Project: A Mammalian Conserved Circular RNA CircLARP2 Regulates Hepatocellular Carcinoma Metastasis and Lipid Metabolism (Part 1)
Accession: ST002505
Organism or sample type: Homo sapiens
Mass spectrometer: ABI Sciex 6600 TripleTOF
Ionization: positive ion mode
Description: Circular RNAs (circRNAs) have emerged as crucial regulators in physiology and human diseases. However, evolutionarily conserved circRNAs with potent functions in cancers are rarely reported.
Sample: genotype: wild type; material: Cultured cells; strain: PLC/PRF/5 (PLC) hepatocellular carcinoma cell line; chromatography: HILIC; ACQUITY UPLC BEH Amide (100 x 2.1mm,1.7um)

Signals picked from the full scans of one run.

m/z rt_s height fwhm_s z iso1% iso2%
1440.9885 957 3.6e6 22 1 88 -
1369.9128 957 3.2e6 9 1 88 -
310.3096 957 3.2e6 12 1 20 -
292.2991 957 2.9e6 7 1 22 -
264.2680 957 2.8e6 7 1 24 -
1446.9447 957 1.9e6 9 - - -
1439.8971 957 1.8e6 11 1 72 42
1395.9281 958 2.1e7 9 1 85 44
764.6746 958 5.5e6 15 1 53 -
955.8182 960 1.1e7 8 1 63 22
981.8340 960 7.4e6 9 1 71 22
790.6901 960 4.8e6 14 1 61 -
597.4865 960 4.1e6 12 1 49 -
733.5555 960 2.1e6 56 - - -
533.5255 961 1.6e7 7 1 36 7
549.4863 961 6.6e6 11 1 45 -
786.5992 961 6.2e6 57 1 45 -
1450.9784 961 5.6e6 14 - - -
1467.0037 961 4.5e6 9 1 84 -
920.8247 961 4.4e6 7 1 61 27
819.7249 961 4.0e6 14 1 39 8
894.8084 961 3.5e6 6 1 69 23
943.8170 961 3.2e6 7 1 69 19
623.5021 961 3.1e6 12 - - -
746.6039 961 3.1e6 57 1 46 -
758.5681 961 2.7e6 31 1 50 -
1471.9526 961 2.3e6 16 1 82 -
744.5886 961 2.1e6 55 1 48 -
814.6860 961 1.9e6 19 - - -
367.3351 962 3.7e6 7 1 30 -
858.7281 962 3.4e6 9 1 50 -
1421.9419 963 2.6e7 9 1 87 49
760.5833 963 1.6e7 57 1 53 14
815.6980 963 5.4e6 19 - - -
732.5522 963 4.4e6 29 - - -
788.6138 963 3.7e6 29 1 46 15
1443.9221 963 3.5e6 9 1 89 54
1437.9029 963 2.4e6 7 1 59 -
892.7939 963 1.7e6 11 1 68 -
1445.0159 964 2.1e7 12 1 67 33
818.7213 964 7.4e6 14 - - -
816.7040 964 6.0e6 15 1 52 -
864.6960 964 3.7e6 6 1 62 -
624.5054 964 1.9e6 10 - - -
988.7405 964 1.8e6 5 1 63 26
630.6172 964 1.7e6 22 1 47 -
1128.3140 965 2.6e6 7 1 111 96
845.7411 965 2.6e6 12 - - -
886.7594 966 2.8e6 14 1 54 -
1443.0038 967 2.8e7 9 1 90 -
1447.9574 967 1.5e7 9 1 94 56
1469.9354 967 2.1e6 9 1 90 -
860.7430 968 2.1e6 12 1 49 20
1014.8079 968 1.7e6 9 1 65 33
599.5022 969 2.0e7 9 1 45 -
1471.0333 969 7.9e6 11 1 93 46
868.7363 969 2.6e6 7 1 65 -
840.7051 969 1.8e6 6 1 61 -
894.7535 970 6.3e6 5 1 60 -
866.7232 970 4.9e6 6 1 57 -
1361.9470 970 3.3e6 8 1 76 35
627.5333 970 2.0e6 19 - - -
518.4925 970 1.8e6 7 1 30 -
680.6900 971 4.0e6 6 1 45 -
780.7054 971 3.2e6 7 1 51 17
752.6746 971 2.2e6 7 1 54 -
1378.9726 971 2.0e6 8 1 90 51
1387.9625 972 1.6e7 8 1 80 40
1452.9948 972 1.1e7 23 - - -
1469.0191 972 1.0e7 9 1 82 -
1405.9919 972 9.5e6 8 1 50 18
1409.9426 972 6.4e6 8 1 85 45
920.7685 972 5.0e6 9 1 69 -
806.7214 972 4.5e6 13 1 53 17
1473.9734 972 4.2e6 13 1 103 103
892.7373 972 4.1e6 9 1 68 -
778.6901 972 3.0e6 14 1 52 -
650.6797 972 2.1e6 7 - - -
1493.0198 972 1.9e6 15 1 83 -
561.4867 973 9.8e6 14 - - -
1434.0205 973 2.9e6 12 1 45 -
1413.9780 976 1.6e7 9 1 88 42
1432.0080 976 9.4e6 9 1 68 -
562.4901 976 4.1e6 13 1 29 -
1435.9584 977 6.1e6 9 1 85 40
589.5180 977 6.0e6 17 - - -
991.8159 977 4.0e6 7 1 62 23
995.8494 978 1.5e7 8 1 67 27
587.5021 978 7.0e6 8 1 43 -
832.7373 978 2.6e6 10 1 52 22
902.7551 979 1.8e6 10 1 56 -
1439.9986 980 7.0e6 6 1 89 43
1458.0234 980 4.5e6 8 1 73 49
451.4139 980 3.6e6 6 1 32 -
1445.9355 980 3.1e6 4 1 75 -
946.7841 980 2.8e6 8 1 58 40
918.7526 980 2.4e6 10 1 76 -
1461.9762 980 1.9e6 6 1 75 -
1349.9470 980 5.5e6 8 1 77 31
1021.8651 980 5.3e6 9 1 71 30
625.5175 980 4.6e6 16 - - -
750.6959 980 4.2e6 5 1 54 -
928.7712 980 3.9e6 8 1 50 18
778.7268 980 3.4e6 4 1 56 -
715.6585 980 3.2e6 6 1 58 -
597.4863 980 2.6e6 10 1 47 -
1047.8813 980 2.0e6 8 1 75 -
1371.9281 980 1.9e6 7 1 89 -
1397.9431 981 1.1e7 6 1 71 -
1366.9725 981 4.2e6 7 1 79 31
724.6801 982 2.5e6 9 1 65 -
549.4868 983 2.7e7 14 - - -
1392.9885 983 2.2e7 8 1 82 40
842.7215 983 5.7e6 15 1 70 -
808.6300 983 3.9e6 6 - - -
425.3979 983 2.4e6 7 - - -
603.4396 984 1.8e7 6 1 50 13
535.3772 984 1.8e7 6 1 38 10
467.3147 984 1.5e7 6 1 35 -
645.4862 984 1.3e7 6 1 44 15
591.4395 984 1.1e7 5 1 38 -
399.2520 984 1.0e7 6 1 34 -
509.3618 984 9.4e6 6 1 37 -
523.3772 984 8.5e6 5 1 42 -
331.1896 984 7.2e6 6 1 23 -
263.1272 984 6.4e6 6 - - -
901.6450 984 5.8e6 6 1 84 29
545.5073 984 5.7e6 6 1 43 -
373.2364 984 5.6e6 6 1 36 -
922.7669 984 5.2e6 7 1 84 -
968.7669 984 4.8e6 5 1 83 -
231.1010 984 4.6e6 6 - - -
341.3194 984 3.9e6 5 - - -
643.4706 984 3.9e6 4 1 46 -
507.3461 984 3.6e6 6 1 32 -
549.3925 984 3.5e6 6 1 46 -
235.0958 984 3.5e6 5 - - -
409.3818 984 3.4e6 6 - - -
617.4551 984 3.4e6 5 1 45 -
543.4912 984 3.1e6 5 - - -
589.4239 984 3.0e6 6 1 51 -
319.1896 984 3.0e6 6 - - -
381.2414 984 2.9e6 6 - - -
217.1944 984 2.9e6 6 - - -
689.6426 984 2.8e6 7 1 71 -
439.2832 984 2.7e6 5 - - -
259.2412 984 2.6e6 4 - - -
449.4134 984 2.6e6 4 - - -
209.0803 984 2.4e6 4 - - -
423.2884 984 2.3e6 6 - - -
427.2832 984 2.3e6 6 - - -
396.3697 984 2.2e6 5 - - -
653.6005 984 2.2e6 5 - - -
271.2412 984 2.0e6 4 - - -
287.1635 984 2.0e6 6 - - -
303.1581 984 2.0e6 5 - - -
353.3194 984 1.8e6 4 - - -
921.7432 984 1.8e6 4 - - -
285.2569 984 1.8e6 5 - - -
221.1166 984 1.8e6 6 - - -
279.2313 984 1.8e6 115 - - -
367.3349 984 1.8e6 7 - - -
799.6364 984 1.8e6 6 - - -
612.5556 984 1.7e6 3 - - -
410.3850 984 1.7e6 5 - - -
781.6109 984 2.1e7 6 1 59 21
713.5486 984 1.9e7 6 1 59 18
671.5019 984 1.8e7 6 1 52 16
739.5641 984 1.2e7 5 1 56 21
577.4240 984 1.1e7 6 1 43 -
727.5643 984 1.1e7 5 1 58 17
237.1116 984 1.1e7 6 1 20 -
441.2993 984 8.1e6 6 1 36 -
455.3148 984 7.9e6 6 1 28 -
767.5958 984 6.8e6 5 1 64 27
831.6631 984 6.2e6 6 1 72 29
994.7828 984 5.7e6 4 1 69 -
251.1272 984 5.6e6 6 - - -
685.5172 984 4.7e6 5 1 57 -
387.2519 984 4.4e6 4 1 28 -
395.3661 984 4.3e6 4 - - -
753.5798 984 4.0e6 6 1 75 -
477.4447 984 3.8e6 6 1 42 -
463.4292 984 3.7e6 6 1 38 -
327.3039 984 3.7e6 4 - - -
657.4868 984 3.7e6 5 1 53 -
205.0853 984 3.6e6 6 - - -
699.5332 984 3.3e6 4 1 47 -
481.3305 984 3.2e6 6 - - -
631.4701 984 2.8e6 5 - - -
563.4081 984 2.8e6 6 - - -
521.3616 984 2.7e6 6 - - -
495.3458 984 2.6e6 6 - - -
413.2674 984 2.5e6 5 - - -
725.5486 984 2.5e6 6 1 75 -
679.6158 984 2.5e6 6 1 65 -
245.2257 984 2.4e6 4 - - -
550.5912 984 2.4e6 5 - - -
711.5322 984 2.3e6 6 1 49 -
211.0958 984 2.2e6 5 - - -
273.2568 984 2.2e6 5 - - -
257.2256 984 2.1e6 5 - - -
313.2881 984 2.1e6 6 - - -
407.3661 984 2.0e6 5 - - -
245.1167 984 1.9e6 5 - - -
1022.8135 984 1.7e6 6 - - -
453.2991 984 1.7e6 6 - - -
217.0853 984 1.7e6 5 - - -
907.7261 985 2.4e7 8 - - -
659.5021 985 9.8e6 6 1 47 15
845.6787 985 9.4e6 6 1 67 29
613.5691 985 8.4e6 5 1 42 -
667.6161 985 6.7e6 5 1 54 -
936.7783 985 6.0e6 6 1 74 -
807.6264 985 5.9e6 6 - - -
795.6271 985 4.7e6 5 1 53 -
758.7363 985 4.1e6 4 1 63 -
219.1010 985 3.8e6 6 - - -
575.4087 985 3.4e6 4 - - -
776.7469 985 3.2e6 7 1 53 -
531.4912 985 3.2e6 6 1 42 -
203.1789 985 3.0e6 5 - - -
1495.0340 985 2.6e6 18 1 70 -
223.0958 985 2.5e6 5 - - -
275.1270 985 2.4e6 6 - - -
533.5070 985 2.3e6 6 - - -
626.5209 985 2.3e6 17 - - -
381.3506 985 2.2e6 5 - - -
964.8102 985 2.2e6 6 1 79 -
339.3039 985 2.1e6 5 - - -
951.7987 985 2.0e6 8 - - -
624.5053 985 2.0e6 7 - - -
1023.8172 985 1.9e6 4 - - -
793.6118 985 1.9e6 5 1 79 -
784.7530 986 3.1e6 5 1 53 -
1204.3310 986 2.8e6 5 1 57 -
906.7504 986 2.2e6 7 - - -
233.1167 986 1.9e6 6 - - -
740.6744 987 1.0e7 6 1 51 15
495.4402 987 7.3e6 10 1 36 -
521.4554 987 2.5e7 8 1 32 -
467.4088 987 5.7e6 6 1 30 -
771.6456 987 2.3e6 8 - - -
338.3410 987 2.1e6 199 - - -
573.4865 988 2.3e7 13 1 42 -
493.4241 988 1.1e7 6 1 36 -
1465.9398 988 1.7e6 8 1 92 -
1449.9723 989 2.8e7 10 1 91 53
664.6949 989 2.7e6 4 - - -
797.6614 990 5.5e6 8 1 56 20
718.8149 990 1.8e6 4 1 53 -
1475.9859 991 1.5e7 7 1 100 56
599.5020 991 1.3e7 8 1 39 -
1499.0654 991 1.0e7 7 1 87 45
519.4398 991 7.4e6 9 1 42 -
983.8493 991 6.2e6 8 1 65 20
802.7055 991 5.2e6 5 1 57 45
971.8486 992 6.4e6 7 1 65 18
1009.8649 992 5.3e6 7 1 73 29
823.6769 992 4.3e6 12 1 64 22
830.7225 992 2.5e6 10 1 54 -
688.6952 992 2.2e6 5 1 45 -
1471.9558 992 1.9e6 12 - - -
1035.8809 993 2.9e6 8 1 62 -
1389.9777 994 1.1e7 7 1 89 37
627.5334 994 8.3e6 9 1 40 -
1408.0067 994 6.1e6 6 1 46 17
1497.0493 994 4.2e6 9 1 80 -
1363.9618 994 2.2e6 7 1 66 33
920.8247 994 2.1e6 5 1 49 -
1097.8958 994 2.0e6 6 1 86 -
1434.0231 994 2.0e7 7 1 57 25
563.5027 994 6.4e6 15 - - -
1481.0290 994 4.8e6 8 - - -
862.7055 994 3.9e6 5 - - -
996.7994 994 3.7e6 6 1 81 -
1024.8304 994 2.5e6 5 - - -
722.6428 994 2.5e6 5 1 55 -
694.6120 994 2.2e6 4 1 58 -
1437.9738 995 1.1e7 9 1 94 49
970.7846 995 6.9e6 6 1 80 -
998.8147 995 6.4e6 5 1 67 -
972.7968 995 5.6e6 6 - - -
944.7688 995 4.5e6 5 1 71 -
1411.9589 995 3.7e6 9 1 73 -
1502.0026 995 1.8e6 10 1 94 75
1042.8383 996 2.6e6 8 1 71 25
1487.0657 997 2.9e6 12 1 76 -
1442.0093 998 1.8e7 9 1 97 42
1459.0347 998 1.3e7 17 1 88 -
520.5079 998 1.1e7 6 1 36 -
1463.9889 998 5.7e6 8 1 94 46
587.5020 998 4.0e6 9 1 39 -
849.6926 998 3.7e6 8 1 64 25
264.2680 998 3.2e6 7 1 21 -
856.7377 998 2.7e6 13 - - -
615.5334 998 2.4e6 11 - - -
745.6525 998 2.1e6 5 - - -
786.6735 1000 9.7e6 6 1 56 22
899.7090 1000 5.7e6 5 1 56 -
925.7249 1000 4.2e6 6 1 56 26
778.7622 1000 3.9e6 5 1 53 -
518.4924 1000 2.8e6 7 1 39 -
763.5979 1000 2.5e6 5 1 39 -
764.7473 1000 2.0e6 6 1 49 -
758.6425 1000 1.8e6 7 - - -
868.7369 1001 1.5e7 7 1 60 -
369.3508 1001 1.4e7 11 1 28 5
804.7783 1001 1.0e7 6 1 56 16
621.4863 1001 3.5e6 6 1 40 -
877.7255 1001 2.9e6 5 1 56 -
649.5173 1001 2.7e6 9 1 56 -
1468.0302 1001 2.6e6 5 - - -
785.6590 1001 2.6e6 6 - - -
546.5233 1001 2.6e6 5 1 45 -
903.7411 1001 2.3e6 7 1 57 -
373.2728 1001 2.1e6 6 1 28 -
522.5232 1001 2.0e6 6 - - -
1473.9658 1001 1.9e6 6 - - -
759.6462 1001 1.8e6 5 1 39 -
595.4705 1001 1.7e6 6 - - -
754.6896 1001 4.4e6 6 1 56 -
780.7057 1002 2.8e7 7 1 55 23
808.7349 1002 2.6e7 7 1 49 13
1425.9733 1002 2.1e7 9 1 84 -
1399.9589 1002 6.9e6 8 1 78 -
811.6767 1002 3.0e6 7 1 49 -
509.4558 1002 2.6e6 8 1 37 -
551.4974 1002 2.6e6 8 - - -
1022.8151 1002 2.5e6 5 1 81 -
1485.0521 1002 2.0e6 7 1 85 -
1099.9122 1002 1.9e6 8 1 67 -
535.4711 1003 9.0e6 8 1 36 -
561.4866 1003 8.6e6 10 - - -
882.7545 1003 4.0e6 18 1 56 -
507.4397 1003 3.9e6 7 1 44 -
813.6825 1003 3.6e6 12 - - -
1277.3529 1003 2.5e6 5 1 102 78
1276.3502 1003 1.9e6 6 - - -
1351.9619 1003 1.9e6 6 1 68 -
571.4711 1003 1.7e6 19 1 46 -
1377.9775 1003 1.8e7 8 1 81 37
997.8646 1003 1.7e7 6 1 64 19
1395.0039 1003 1.2e7 7 1 80 38
561.5565 1003 6.2e6 5 1 37 -
978.8348 1003 2.4e6 16 1 97 -
1049.8963 1004 2.6e7 8 1 76 28
946.7837 1004 2.3e7 8 1 69 -
860.7677 1004 2.0e7 10 1 65 -
974.8141 1004 1.3e7 8 1 63 -
1075.9122 1004 9.1e6 9 1 77 28
744.6488 1004 3.8e6 5 - - -
533.4552 1004 3.1e6 5 1 26 -
716.6168 1004 2.5e6 5 1 52 -
1531.1294 1004 1.8e6 7 1 65 -
562.4896 1005 3.7e6 10 - - -
545.4553 1005 2.2e6 16 1 36 -
752.7474 1005 1.8e6 6 - - -
1501.0813 1007 1.1e7 8 1 83 50
1467.9529 1007 1.8e6 9 1 86 -
217.1065 1008 2.2e6 89 - - -
1478.0002 1009 1.6e7 7 1 96 59
1000.8287 1009 3.6e6 9 1 72 -
409.3820 1009 2.4e6 5 - - -
886.7839 1010 9.4e6 7 1 68 -
972.7993 1010 5.8e6 12 1 78 -
953.8217 1010 2.8e6 11 1 36 -
597.4861 1010 2.8e6 14 1 51 -
858.7528 1010 1.6e7 10 1 59 -
1006.8198 1010 2.6e6 5 1 73 -
952.7728 1011 1.4e7 5 1 71 -
695.5019 1011 9.7e6 5 1 55 16
980.8025 1011 7.3e6 4 1 69 31
978.7882 1011 5.3e6 4 1 80 -
875.7097 1011 3.9e6 8 1 66 -
804.7783 1011 3.4e6 6 - - -
786.7684 1011 3.1e6 5 1 63 -
996.7983 1011 1.9e6 5 1 73 -
936.7965 1012 8.1e6 5 1 50 -
1391.9918 1012 5.1e6 7 1 87 -
962.8143 1012 5.0e6 5 1 67 30
778.7625 1012 4.4e6 6 1 52 -
1482.0381 1012 4.1e6 11 1 87 49
1439.9904 1012 3.4e6 10 1 80 -
908.7689 1013 1.4e7 6 1 73 -
1418.0075 1013 1.2e7 8 1 105 -
934.7841 1013 1.2e7 6 1 71 -
1461.0504 1013 1.2e7 13 1 85 -
1435.0337 1013 8.3e6 17 1 80 48
1063.9123 1013 5.8e6 9 1 60 -
1466.0052 1013 3.7e6 9 1 92 71
589.5178 1014 2.1e7 8 - - -
815.6515 1014 7.6e6 6 1 45 -
1444.0235 1014 1.7e7 9 1 98 -
1037.8965 1014 7.6e6 10 1 69 30
773.6610 1014 5.7e6 6 1 52 -
864.7984 1014 5.4e6 6 1 57 -
1026.8440 1014 1.8e6 26 - - -
841.6666 1015 1.2e7 7 1 54 25
890.8145 1015 9.8e6 7 1 53 -
